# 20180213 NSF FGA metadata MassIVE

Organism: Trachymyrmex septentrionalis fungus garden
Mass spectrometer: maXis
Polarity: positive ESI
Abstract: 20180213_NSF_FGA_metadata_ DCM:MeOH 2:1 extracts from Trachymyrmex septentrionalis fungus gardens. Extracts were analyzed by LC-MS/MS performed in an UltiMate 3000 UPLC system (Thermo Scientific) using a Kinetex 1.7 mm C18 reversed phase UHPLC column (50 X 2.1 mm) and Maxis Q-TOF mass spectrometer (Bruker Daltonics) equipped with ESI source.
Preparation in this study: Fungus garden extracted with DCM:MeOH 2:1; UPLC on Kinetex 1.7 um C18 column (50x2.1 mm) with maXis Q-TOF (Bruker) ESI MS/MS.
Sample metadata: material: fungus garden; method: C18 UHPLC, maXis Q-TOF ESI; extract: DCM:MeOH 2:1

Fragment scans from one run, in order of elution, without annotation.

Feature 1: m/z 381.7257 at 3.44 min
ms2 = [(107.0606, 41), (120.0681, 33), (124.0822, 45), (126.0519, 31), (133.0807, 46), (133.9698, 49), (196.1337, 32), (197.1266, 44), (218.1021, 59), (227.0997, 43), (249.1063, 37), (262.1308, 42), (276.1948, 28), (276.9987, 46), (277.1362, 33), (284.1039, 51), (297.9902, 30), (313.2168, 33), (313.2482, 36), (319.0500, 35), (320.1509, 48), (322.1133, 31), (331.1627, 34), (331.2058, 28), (342.1454, 52), (355.8992, 35), (359.1784, 100), (359.6899, 38)]

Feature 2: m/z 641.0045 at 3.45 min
ms2 = [(126.0460, 8), (136.0638, 14), (207.0902, 10), (229.1219, 8), (233.1521, 13), (244.1251, 18), (278.1371, 16), (279.1751, 16), (315.1680, 14), (320.1337, 12), (331.0753, 9), (342.2265, 11), (380.1891, 12), (397.1877, 9), (402.1493, 9), (423.0974, 8), (431.2133, 9), (455.9905, 8), (485.8904, 8), (497.0211, 8), (504.9713, 10), (518.0163, 12), (519.9845, 9), (540.0177, 12), (540.7890, 16), (541.9913, 8), (582.0364, 14), (600.7623, 10), (601.6837, 8), (602.0189, 100), (603.0307, 31), (604.0432, 12), (637.2957, 8), (639.3116, 10)]

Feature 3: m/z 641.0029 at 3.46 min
ms2 = [(128.1073, 9), (149.1293, 8), (155.0727, 23), (186.0720, 11), (194.0918, 10), (197.0959, 16), (211.1345, 9), (215.1357, 10), (223.1024, 8), (224.0244, 8), (238.1075, 11), (239.1430, 8), (244.1412, 12), (259.0988, 11), (262.1585, 8), (266.0877, 9), (274.9682, 8), (277.1465, 12), (309.0002, 9), (335.0966, 8), (356.2199, 13), (391.6997, 9), (509.1911, 9), (520.0248, 13), (527.1448, 9), (551.9006, 9), (557.9933, 8), (571.2706, 9), (577.6586, 12), (602.0283, 100), (602.0871, 9), (603.0550, 31), (621.3383, 8), (622.0302, 13), (640.9995, 15)]

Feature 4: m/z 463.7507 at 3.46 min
ms2 = [(120.0829, 15), (126.0521, 14), (148.0612, 12), (167.1220, 17), (169.0913, 12), (181.0976, 13), (197.1297, 30), (198.1213, 13), (210.0971, 16), (217.1343, 33), (218.1511, 17), (227.1045, 29), (229.1500, 12), (245.1172, 100), (255.0518, 12), (259.0987, 11), (261.1637, 26), (263.1410, 12), (271.1829, 12), (284.1514, 15), (304.1498, 13), (314.1956, 12), (337.2252, 12), (342.1800, 28), (343.1924, 17), (348.0713, 13), (350.3124, 12), (355.1613, 32), (358.2111, 22), (383.1034, 13), (390.1602, 13), (402.7851, 16), (413.2612, 12), (455.2666, 17), (456.2630, 34), (458.2785, 12)]

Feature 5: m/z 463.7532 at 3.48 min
ms2 = [(120.0732, 20), (129.0580, 24), (145.1010, 14), (169.1300, 25), (181.0342, 15), (181.0984, 17), (209.0981, 19), (217.1298, 52), (220.0895, 12), (222.8886, 21), (225.9470, 22), (233.1508, 18), (245.1184, 100), (255.1251, 12), (264.0596, 13), (280.9739, 14), (282.1987, 13), (297.0237, 12), (309.1110, 13), (315.1169, 14), (342.1824, 34), (343.1459, 12), (343.1717, 18), (355.1903, 13), (356.1373, 19), (358.1989, 17), (358.6919, 13), (400.1611, 12), (400.2181, 14), (427.2755, 39), (437.2212, 12), (441.2494, 14), (442.2284, 14), (442.2608, 19), (453.2270, 12), (456.2542, 14)]

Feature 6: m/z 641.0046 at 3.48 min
ms2 = [(147.0685, 10), (157.0720, 13), (203.1099, 11), (226.1114, 22), (227.0988, 16), (267.0747, 11), (269.1472, 9), (284.1236, 16), (329.1640, 16), (342.8262, 11), (344.1548, 12), (379.2863, 10), (397.2405, 12), (398.1791, 10), (419.1797, 8), (422.1752, 14), (449.1031, 10), (455.9884, 10), (461.1964, 10), (469.2212, 13), (493.2237, 13), (497.1983, 8), (504.2982, 12), (514.9758, 10), (531.2964, 9), (535.7305, 11), (585.2011, 9), (596.6767, 12), (598.6886, 12), (602.0245, 100), (603.3038, 10), (606.0848, 12), (606.7578, 14), (621.2562, 9), (634.3202, 15), (640.9962, 10)]

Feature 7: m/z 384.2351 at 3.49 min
ms2 = [(97.9893, 8), (98.0749, 6), (133.0842, 21), (146.0680, 5), (156.1404, 26), (158.1130, 5), (158.1379, 6), (178.1232, 20), (183.1484, 47), (184.1474, 10), (188.0130, 8), (192.9496, 5), (197.0822, 6), (202.1347, 11), (204.1268, 6), (205.1327, 100), (213.1263, 9), (219.0825, 7), (225.9335, 6), (249.0685, 7), (268.0666, 9), (279.6969, 5), (286.0419, 6), (295.1703, 7), (297.1599, 7), (298.8272, 5), (302.1469, 7), (312.1704, 4), (314.1491, 6), (318.8347, 5), (319.1929, 7), (326.8641, 5), (327.1244, 6), (332.9803, 6), (343.1430, 11), (377.1556, 8)]

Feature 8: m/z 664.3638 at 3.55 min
ms2 = [(229.1530, 17), (326.2064, 38), (327.2098, 15), (351.6607, 4), (622.0291, 100), (623.0296, 12)]

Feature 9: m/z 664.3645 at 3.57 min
ms2 = [(229.1547, 14), (326.2034, 18), (327.2005, 7), (540.0073, 7), (622.0269, 100), (623.0271, 7)]

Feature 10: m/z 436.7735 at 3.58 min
ms2 = [(102.0671, 20), (103.0163, 14), (103.0402, 15), (124.0842, 15), (133.0809, 100), (140.0698, 11), (155.0903, 14), (164.1116, 14), (168.1387, 12), (177.1067, 60), (178.0748, 10), (187.0608, 10), (194.1351, 12), (195.1206, 10), (199.9621, 13), (211.0673, 11), (213.0941, 10), (229.1523, 12), (232.9087, 11), (234.9538, 10), (239.1366, 11), (244.0297, 19), (258.8590, 9), (279.1148, 14), (284.1826, 27), (287.1511, 9), (310.0901, 10), (323.1543, 18), (327.2372, 12), (375.0824, 13), (375.1847, 8), (385.2496, 9), (396.0043, 13), (419.2198, 10), (421.2688, 13), (422.3905, 8)]

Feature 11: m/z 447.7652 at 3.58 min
ms2 = [(111.0684, 76), (127.0745, 36), (130.0590, 46), (133.0856, 100), (136.1149, 42), (144.0728, 44), (150.0714, 31), (171.1160, 35), (174.0711, 34), (176.0768, 32), (177.1089, 91), (185.0909, 35), (188.1071, 60), (204.0653, 37), (206.9227, 45), (212.1090, 33), (221.1385, 54), (226.1759, 35), (227.1018, 40), (243.0408, 37), (261.1296, 35), (275.1556, 32), (278.0903, 32), (316.9877, 36), (319.1141, 47), (331.1663, 37), (336.1367, 34), (347.1989, 31), (362.3810, 43), (390.1349, 53), (391.1829, 34), (433.2220, 47), (437.2489, 35), (445.2208, 32)]

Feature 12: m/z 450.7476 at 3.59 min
ms2 = [(120.0002, 33), (120.0874, 43), (128.0492, 48), (133.0841, 58), (162.0742, 52), (164.0292, 32), (199.1763, 39), (206.0646, 33), (212.1027, 35), (218.0963, 32), (221.1315, 57), (229.1492, 51), (234.0797, 34), (236.0670, 89), (238.0965, 39), (245.9587, 39), (258.0921, 39), (264.1429, 38), (266.1626, 50), (269.1167, 44), (283.2738, 36), (290.0772, 33), (308.0901, 30), (309.1834, 31), (349.0951, 37), (386.1401, 41), (390.1508, 100), (435.3314, 35), (447.7155, 44), (447.7339, 44), (448.2473, 37)]

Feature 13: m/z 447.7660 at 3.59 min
ms2 = [(120.0814, 43), (122.0735, 38), (133.0845, 39), (136.0453, 36), (138.9289, 29), (147.0771, 29), (160.0531, 36), (163.1511, 34), (165.1119, 38), (169.0838, 41), (177.1118, 100), (188.1150, 42), (208.0785, 29), (208.1655, 31), (213.0473, 38), (213.1433, 39), (215.0852, 36), (245.0841, 30), (251.1397, 46), (254.1092, 34), (261.1362, 39), (273.9254, 32), (284.1405, 45), (296.1824, 36), (331.1732, 29), (333.1017, 57), (339.0107, 36), (344.0707, 35), (362.2057, 28), (367.7315, 38), (376.2220, 29), (391.2015, 33), (425.2220, 39), (435.1922, 32), (445.2010, 55), (446.2199, 33)]

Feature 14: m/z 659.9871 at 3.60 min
ms2 = [(126.0325, 8), (126.0536, 8), (171.1441, 20), (195.1314, 14), (197.1273, 25), (199.1410, 30), (209.0538, 9), (213.1207, 11), (223.1316, 8), (238.1133, 10), (263.1383, 100), (264.1374, 12), (268.0909, 9), (275.9324, 11), (281.1964, 12), (308.1653, 9), (308.2166, 9), (309.1128, 15), (321.1634, 8), (326.1356, 8), (326.1999, 11), (331.2115, 9), (352.1237, 11), (360.1891, 98), (361.1914, 34), (362.1872, 17), (362.2208, 17), (404.1842, 9), (424.6827, 9), (457.2437, 8), (523.2436, 12), (539.9877, 9), (601.9911, 9), (602.0253, 12), (619.9739, 9), (635.6469, 8)]

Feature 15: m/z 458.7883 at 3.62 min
ms2 = [(102.0658, 18), (115.0783, 12), (126.0581, 10), (133.0857, 100), (175.0975, 13), (177.1070, 27), (181.0970, 32), (187.0377, 12), (199.1251, 17), (215.1496, 18), (221.1368, 11), (225.1993, 11), (227.0574, 16), (233.0891, 11), (237.1132, 13), (243.1159, 11), (249.1541, 11), (255.1056, 20), (266.0432, 15), (266.1117, 19), (284.1470, 17), (285.1797, 14), (300.9509, 10), (306.9510, 11), (311.0961, 13), (323.1121, 11), (355.1995, 10), (356.1422, 21), (368.2369, 13), (369.1222, 11), (369.1570, 11), (372.1857, 24), (376.1328, 11), (383.0712, 14), (395.2708, 10), (435.2082, 11)]

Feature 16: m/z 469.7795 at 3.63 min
ms2 = [(124.0810, 26), (124.9926, 20), (130.0816, 24), (133.0861, 72), (134.0887, 48), (144.0785, 29), (177.1147, 100), (183.1356, 18), (200.1041, 20), (210.1158, 26), (215.0872, 20), (217.0812, 18), (220.0404, 28), (222.1465, 32), (225.1187, 17), (239.0896, 20), (251.1231, 22), (262.1071, 20), (308.1929, 19), (309.1890, 24), (322.1284, 24), (343.1959, 20), (375.2052, 18), (413.0460, 16), (414.1635, 22), (442.6868, 23), (447.2314, 33), (457.0878, 20), (464.2606, 19), (467.1880, 18)]

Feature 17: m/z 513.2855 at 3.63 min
ms2 = [(101.0720, 11), (120.0797, 24), (126.0542, 7), (167.1163, 8), (171.1462, 19), (172.1524, 7), (181.0897, 9), (195.1142, 14), (199.1398, 7), (210.0826, 8), (217.1354, 8), (227.1214, 10), (227.1579, 7), (228.1057, 9), (240.1700, 6), (245.1134, 100), (246.1207, 7), (266.1857, 7), (286.0638, 7), (337.1504, 7), (342.1809, 33), (342.3243, 7), (355.1564, 10), (358.2216, 9), (375.2444, 7), (425.2195, 8), (425.2532, 7), (427.2731, 20), (455.2610, 20), (456.2708, 13), (472.1289, 7), (472.2939, 24), (473.2993, 8), (474.2946, 7), (488.7350, 6), (489.5829, 11)]

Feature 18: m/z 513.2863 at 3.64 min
ms2 = [(101.0694, 6), (167.1172, 6), (171.1468, 7), (172.1592, 7), (187.1089, 8), (193.0478, 8), (195.1194, 12), (197.1281, 6), (199.1464, 9), (200.1422, 7), (203.1462, 7), (213.1247, 6), (217.1357, 19), (228.1853, 7), (235.1001, 6), (245.1123, 100), (246.1156, 9), (270.9659, 11), (271.2021, 6), (285.1648, 6), (313.9711, 8), (323.0884, 6), (324.1552, 7), (331.0819, 8), (342.1816, 22), (343.1860, 11), (344.1985, 8), (359.2238, 6), (379.1832, 7), (389.2061, 6), (427.2506, 19), (437.6993, 8), (455.2809, 15), (456.2534, 14), (472.2900, 12), (475.0141, 8)]

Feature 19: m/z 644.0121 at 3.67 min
ms2 = [(102.0903, 16), (156.0800, 11), (166.0961, 14), (207.1167, 14), (211.9327, 12), (217.1251, 11), (230.1532, 13), (238.0070, 12), (242.1336, 18), (244.1303, 14), (249.1262, 25), (258.1303, 16), (271.1679, 12), (287.1672, 12), (299.1784, 12), (313.1941, 16), (353.0117, 12), (357.1344, 15), (373.9572, 12), (394.9575, 15), (400.2490, 12), (413.1125, 14), (432.0121, 12), (453.9911, 17), (456.7610, 15), (459.9817, 12), (476.0289, 16), (518.3238, 17), (524.2196, 13), (555.2183, 13), (602.0219, 87), (603.0151, 19), (622.0081, 21), (641.3635, 41), (642.3603, 22), (644.0132, 100)]

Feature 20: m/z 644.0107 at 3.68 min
ms2 = [(142.0706, 13), (201.1489, 15), (218.0978, 19), (228.9052, 12), (229.1469, 27), (235.1131, 13), (239.0885, 13), (239.1572, 17), (245.9813, 14), (252.1422, 13), (256.1693, 17), (257.1569, 15), (257.7755, 18), (258.1297, 14), (286.1561, 15), (302.8970, 16), (314.1528, 12), (319.9889, 19), (326.2028, 16), (329.9541, 13), (349.1318, 21), (445.9700, 17), (447.1582, 15), (452.8357, 16), (488.7986, 13), (490.2398, 16), (496.6582, 14), (539.9944, 15), (569.6661, 17), (602.0211, 100), (603.0247, 43), (613.1173, 13), (639.9711, 13), (641.3727, 29), (642.3722, 35), (644.0187, 53)]

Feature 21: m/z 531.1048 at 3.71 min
ms2 = [(142.0637, 13), (158.1157, 10), (171.0220, 10), (205.1323, 18), (213.1234, 15), (237.1127, 12), (255.2073, 7), (274.8853, 11), (275.1116, 10), (277.0442, 100), (278.0461, 19), (283.0136, 8), (297.0643, 9), (308.1389, 12), (310.9463, 9), (313.1010, 9), (315.2032, 8), (329.0370, 12), (338.9213, 10), (343.1972, 14), (355.2805, 10), (358.1644, 9), (363.1881, 12), (366.9606, 12), (375.1880, 7), (387.1996, 7), (399.0251, 11), (408.8407, 8), (423.9679, 5), (443.0669, 12), (455.1513, 7), (456.1297, 9), (472.2204, 11), (474.2168, 7), (490.9828, 8), (497.2235, 12)]

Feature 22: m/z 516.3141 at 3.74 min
ms2 = [(103.0671, 26), (108.0717, 19), (111.0707, 22), (125.0703, 29), (129.0709, 13), (133.0856, 86), (135.0394, 19), (144.1021, 16), (150.0936, 19), (153.1060, 16), (165.0795, 12), (167.1481, 19), (177.1151, 100), (182.1599, 18), (194.0534, 13), (209.0421, 17), (221.9045, 16), (244.1120, 15), (263.1407, 18), (267.0834, 21), (267.1871, 19), (278.9474, 13), (295.1970, 14), (338.9457, 16), (353.2207, 14), (357.1744, 12), (360.1527, 12), (373.1724, 18), (386.6528, 19), (407.9382, 16), (409.1659, 14), (410.2390, 13), (426.2534, 19), (453.1894, 14), (457.1763, 17), (513.2617, 12)]

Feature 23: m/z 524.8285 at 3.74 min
ms2 = [(125.0688, 16), (128.0302, 17), (133.0849, 100), (149.0682, 16), (157.8964, 20), (159.1857, 20), (166.0916, 29), (177.1083, 49), (179.1313, 14), (196.1241, 18), (199.1401, 16), (210.1284, 28), (217.0635, 18), (221.1469, 15), (230.8861, 14), (238.1688, 16), (239.9240, 18), (260.8463, 14), (265.1685, 16), (277.0769, 14), (299.1442, 18), (308.1957, 18), (310.1709, 14), (314.1028, 17), (332.1343, 18), (347.1711, 18), (360.2045, 18), (363.1852, 19), (387.1937, 15), (415.7021, 17), (450.2717, 14), (464.1896, 13), (465.9136, 17), (479.1811, 19), (482.2542, 14), (495.1948, 14)]

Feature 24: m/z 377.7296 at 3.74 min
ms2 = [(132.0821, 7), (138.0896, 6), (169.1319, 35), (171.1471, 7), (172.1420, 4), (175.0107, 7), (184.1346, 7), (184.1683, 5), (197.0656, 5), (197.1279, 83), (198.1370, 12), (199.1456, 8), (209.1253, 8), (211.0278, 6), (263.1320, 16), (268.0043, 6), (268.1943, 4), (277.1117, 4), (293.1670, 6), (294.1838, 17), (296.1973, 100), (297.2051, 21), (313.1133, 4), (317.1134, 11), (330.9951, 6), (335.1269, 4), (336.9475, 7), (337.0882, 6), (360.1946, 12), (365.2481, 6), (367.2755, 15)]

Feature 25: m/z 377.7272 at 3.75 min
ms2 = [(146.0618, 8), (166.8715, 5), (167.1152, 7), (169.1371, 11), (180.0313, 7), (194.0223, 7), (194.1267, 8), (197.1287, 100), (197.1754, 5), (198.1233, 9), (199.1468, 7), (207.0476, 5), (214.1622, 6), (233.0340, 5), (234.1286, 6), (237.1127, 5), (251.0798, 6), (258.1583, 7), (259.0705, 6), (263.1380, 39), (264.1400, 9), (294.1706, 16), (294.1938, 16), (296.1567, 6), (296.1967, 79), (297.2042, 11), (309.0979, 9), (312.9394, 5), (318.9908, 6), (321.0632, 6), (342.1322, 6), (355.9578, 10), (360.1931, 10), (365.2448, 8), (367.2737, 12), (368.2722, 7)]

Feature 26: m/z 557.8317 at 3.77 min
ms2 = [(133.0861, 79), (135.0292, 12), (144.0759, 24), (146.1027, 11), (168.1062, 10), (177.1116, 100), (179.1143, 14), (199.0148, 11), (204.9767, 11), (210.1073, 14), (210.1250, 10), (221.1349, 17), (227.1750, 10), (244.1367, 10), (283.1847, 15), (284.1257, 11), (285.1279, 10), (294.1349, 13), (304.0862, 10), (376.7248, 11), (384.2550, 10), (387.0995, 11), (415.2550, 10), (458.5263, 10), (474.1814, 12), (479.3031, 10), (504.1372, 12), (533.0277, 10), (535.8006, 16), (542.3265, 11)]

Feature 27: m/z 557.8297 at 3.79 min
ms2 = [(120.0799, 41), (131.0682, 16), (133.0871, 100), (161.0685, 12), (173.1214, 12), (175.0306, 13), (175.1111, 18), (177.1125, 13), (181.1043, 14), (189.1310, 14), (195.1329, 13), (197.0475, 11), (199.1249, 12), (211.1462, 17), (221.1163, 22), (221.1375, 37), (234.0466, 12), (239.1359, 20), (245.1327, 13), (246.1316, 15), (311.1379, 13), (326.2446, 11), (381.0903, 14), (397.2439, 21), (403.0521, 12), (409.0491, 13), (409.1837, 12), (416.1129, 16), (420.1293, 14), (423.2131, 12), (459.0338, 19), (489.9186, 15), (515.2487, 16), (552.3442, 15)]

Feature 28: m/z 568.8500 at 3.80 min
ms2 = [(133.0854, 100), (151.0988, 11), (155.1051, 14), (155.1552, 12), (166.1049, 15), (168.0996, 12), (177.1093, 41), (180.9101, 11), (188.1005, 11), (195.1236, 14), (203.1361, 12), (207.1525, 15), (211.0232, 15), (214.9149, 11), (221.1393, 15), (221.1543, 13), (223.1520, 16), (243.1523, 12), (247.0977, 12), (266.1787, 25), (283.1792, 13), (284.0988, 11), (295.0731, 13), (317.1655, 11), (332.1227, 20), (333.1638, 12), (358.2170, 11), (361.1880, 12), (397.2243, 11), (412.0619, 13), (413.1040, 14), (413.6938, 11), (430.2262, 12), (468.1832, 12), (491.9606, 14), (534.8965, 13)]

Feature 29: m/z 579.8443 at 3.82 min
ms2 = [(97.0276, 19), (99.0553, 27), (133.0850, 100), (166.0897, 22), (166.1268, 24), (166.9872, 24), (177.1206, 32), (197.1247, 20), (201.1145, 16), (210.1134, 24), (213.1118, 18), (214.9165, 21), (221.1391, 18), (223.0784, 23), (233.1684, 17), (240.0323, 20), (265.1695, 19), (284.1425, 24), (296.8439, 16), (297.0667, 17), (310.9918, 24), (343.0906, 26), (377.0700, 19), (416.1946, 21), (418.1497, 28), (420.2185, 19), (424.6992, 16), (426.9337, 18), (428.5062, 18), (433.1958, 18), (459.2790, 25), (557.2849, 20), (565.2154, 19), (569.3272, 16), (578.1638, 18)]

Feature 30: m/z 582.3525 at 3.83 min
ms2 = [(99.9882, 11), (124.0757, 12), (133.0856, 100), (135.1051, 12), (175.0738, 13), (177.1084, 25), (197.1321, 12), (219.1286, 9), (221.1425, 9), (228.1281, 9), (246.1278, 11), (247.0846, 9), (254.1468, 9), (255.0631, 10), (267.1060, 10), (282.2088, 13), (295.0549, 11), (312.1685, 13), (315.9885, 9), (326.2076, 9), (346.1530, 10), (354.7097, 15), (359.2164, 9), (397.1629, 9), (405.1728, 9), (419.2175, 9), (433.1801, 11), (445.0467, 10), (450.1332, 10), (470.2302, 11), (509.0441, 9), (517.2828, 10), (522.6927, 9), (523.6824, 11), (558.0098, 14), (570.6916, 11)]

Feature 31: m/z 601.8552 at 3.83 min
ms2 = [(117.0913, 21), (124.0833, 19), (133.0843, 100), (144.0803, 68), (153.0828, 40), (155.0492, 19), (177.1139, 51), (188.0988, 36), (195.1098, 21), (209.0497, 24), (221.1410, 31), (228.8389, 21), (232.1368, 18), (243.1064, 23), (245.1181, 21), (261.0679, 17), (265.1657, 38), (267.1754, 17), (300.1960, 22), (309.1866, 19), (320.1911, 18), (329.9513, 18), (337.1318, 19), (341.1522, 18), (342.9177, 17), (352.1664, 19), (360.1850, 23), (401.4427, 19), (460.2530, 17), (464.2535, 25), (485.7585, 22), (493.5600, 16), (561.1428, 16), (563.7664, 27)]

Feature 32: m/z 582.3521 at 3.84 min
ms2 = [(102.0647, 19), (113.0591, 17), (115.0791, 29), (124.0808, 57), (132.9810, 13), (133.0854, 100), (135.0939, 19), (146.0907, 21), (159.0980, 15), (162.1069, 16), (175.1035, 17), (177.1112, 70), (179.1103, 13), (190.8520, 12), (201.1055, 12), (241.1712, 12), (244.1291, 12), (304.0451, 18), (338.2052, 15), (379.6512, 11), (390.1806, 15), (425.2135, 17), (428.6792, 11), (447.5069, 15), (453.1654, 16), (464.6559, 13), (483.0504, 12), (498.9235, 13), (516.7271, 13), (517.2740, 16), (542.8297, 16), (544.2646, 19), (558.0137, 60), (573.5225, 16), (576.2846, 11), (580.7936, 14)]

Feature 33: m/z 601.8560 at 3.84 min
ms2 = [(133.0626, 53), (133.0810, 71), (171.1179, 63), (177.1062, 78), (201.1720, 100), (208.1055, 56), (221.1373, 74), (222.9431, 49), (229.1424, 52), (231.1676, 49), (242.9064, 42), (263.1339, 47), (265.7523, 43), (299.9486, 53), (326.1932, 44), (333.0087, 51), (333.1573, 72), (361.1870, 54), (366.1315, 60), (389.1726, 78), (390.0638, 50), (390.1405, 68), (393.2098, 41), (466.8000, 67), (480.1356, 53), (482.2206, 54), (484.5372, 46), (536.7227, 43), (553.2336, 53), (581.7594, 51), (593.3408, 42), (600.2833, 51)]

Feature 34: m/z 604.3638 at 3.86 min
ms2 = [(102.0636, 21), (124.0813, 33), (133.0830, 100), (144.0248, 13), (159.1005, 12), (177.1070, 59), (186.9270, 14), (189.0898, 14), (210.1215, 18), (213.0867, 14), (221.1397, 46), (239.1364, 16), (257.0847, 14), (268.0907, 11), (271.0831, 14), (275.0357, 11), (277.0963, 17), (285.0982, 13), (287.1382, 16), (293.1914, 10), (317.1493, 10), (362.1960, 13), (377.2004, 11), (381.8549, 18), (410.2314, 10), (412.8463, 12), (422.1440, 16), (427.9962, 14), (432.0745, 16), (468.8573, 12), (476.2146, 19), (546.3226, 13), (584.2527, 19), (585.3400, 11), (601.3067, 18), (601.8122, 29)]

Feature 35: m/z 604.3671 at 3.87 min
ms2 = [(102.0659, 50), (102.0829, 17), (133.0843, 100), (133.1271, 12), (143.0879, 13), (146.0939, 14), (147.0949, 17), (159.1000, 15), (162.1085, 19), (177.1093, 41), (178.1147, 10), (213.1464, 12), (221.1420, 12), (252.0602, 14), (280.1886, 12), (309.1894, 11), (321.0456, 13), (329.2659, 13), (331.0618, 10), (337.1059, 11), (337.9764, 10), (364.9661, 14), (383.0468, 11), (407.0651, 16), (427.1873, 10), (428.1918, 13), (467.2201, 14), (509.7738, 16), (512.1445, 10), (524.8913, 11), (553.1500, 13), (565.9335, 11), (573.0465, 14), (600.3027, 12), (601.3654, 12), (602.3034, 14)]

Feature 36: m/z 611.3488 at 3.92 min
ms2 = [(137.0708, 4), (169.1253, 4), (181.1017, 8), (181.1401, 4), (197.1288, 14), (209.1002, 10), (245.1122, 100), (246.1160, 16), (284.1117, 4), (296.1992, 19), (297.2035, 4), (322.1767, 4), (341.0009, 5), (342.1813, 6), (348.1478, 4), (354.7148, 4), (367.2724, 6), (373.1643, 7), (393.2456, 5), (395.2719, 9), (427.2715, 4), (455.2657, 7), (456.2838, 6), (486.2708, 8), (492.3149, 8), (493.3445, 5), (574.9326, 4), (583.3260, 10), (584.3304, 22), (585.3389, 7), (609.3790, 5)]

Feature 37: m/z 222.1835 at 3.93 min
ms2 = [(110.0634, 8), (143.0922, 8), (145.0887, 5), (147.0822, 8), (166.1229, 24), (179.1423, 5), (183.0283, 6), (199.0620, 3), (201.0592, 4), (207.1559, 5), (222.1873, 100)]

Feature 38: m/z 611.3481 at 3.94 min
ms2 = [(141.1428, 5), (148.0582, 4), (158.0461, 7), (169.1354, 7), (179.0679, 5), (195.1106, 5), (197.1310, 14), (209.0888, 6), (217.1313, 5), (227.1050, 9), (233.1621, 6), (242.1497, 5), (242.1905, 6), (245.1127, 100), (246.1155, 24), (253.1417, 4), (295.1899, 8), (296.1571, 5), (296.1969, 19), (297.1974, 8), (340.1897, 4), (342.1776, 6), (355.1699, 6), (373.1792, 5), (395.2668, 14), (401.8644, 5), (427.2721, 13), (455.2715, 12), (472.3014, 5), (492.3208, 7), (493.3170, 5), (496.3801, 4), (548.1483, 5), (566.3007, 7), (583.3350, 7), (584.3294, 16)]

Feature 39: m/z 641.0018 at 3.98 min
ms2 = [(167.0802, 7), (211.0801, 6), (215.1138, 6), (241.0569, 6), (249.0334, 7), (265.0482, 7), (278.0565, 8), (278.1448, 9), (306.0997, 5), (312.7715, 6), (365.2246, 5), (377.0843, 8), (394.1103, 6), (411.5010, 6), (413.0478, 6), (417.1610, 6), (434.1883, 7), (435.9795, 8), (455.6887, 8), (466.9402, 8), (468.2443, 6), (475.0366, 7), (477.9773, 8), (493.2288, 7), (517.9996, 9), (519.0009, 6), (525.1944, 8), (582.0594, 10), (593.3022, 5), (596.2127, 5), (602.0243, 100), (602.1017, 13), (603.0269, 29), (622.0306, 14), (622.2644, 5), (641.0034, 25)]

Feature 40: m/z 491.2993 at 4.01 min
ms2 = [(115.0804, 30), (124.0808, 37), (128.0600, 12), (133.0839, 100), (146.0520, 14), (152.0547, 18), (159.1011, 17), (168.8645, 19), (177.1114, 38), (196.0812, 19), (199.0906, 12), (226.1357, 21), (227.1889, 18), (231.1661, 14), (235.0103, 13), (236.0567, 25), (243.1181, 23), (247.1729, 14), (251.0819, 12), (263.1478, 18), (265.1559, 21), (273.0939, 12), (285.1151, 14), (289.1404, 18), (309.1137, 11), (332.9024, 15), (333.1662, 13), (350.1273, 11), (363.1075, 13), (369.1461, 16), (373.0546, 18), (403.2053, 15), (411.1121, 11), (425.2347, 11), (457.6801, 12), (468.2574, 11)]
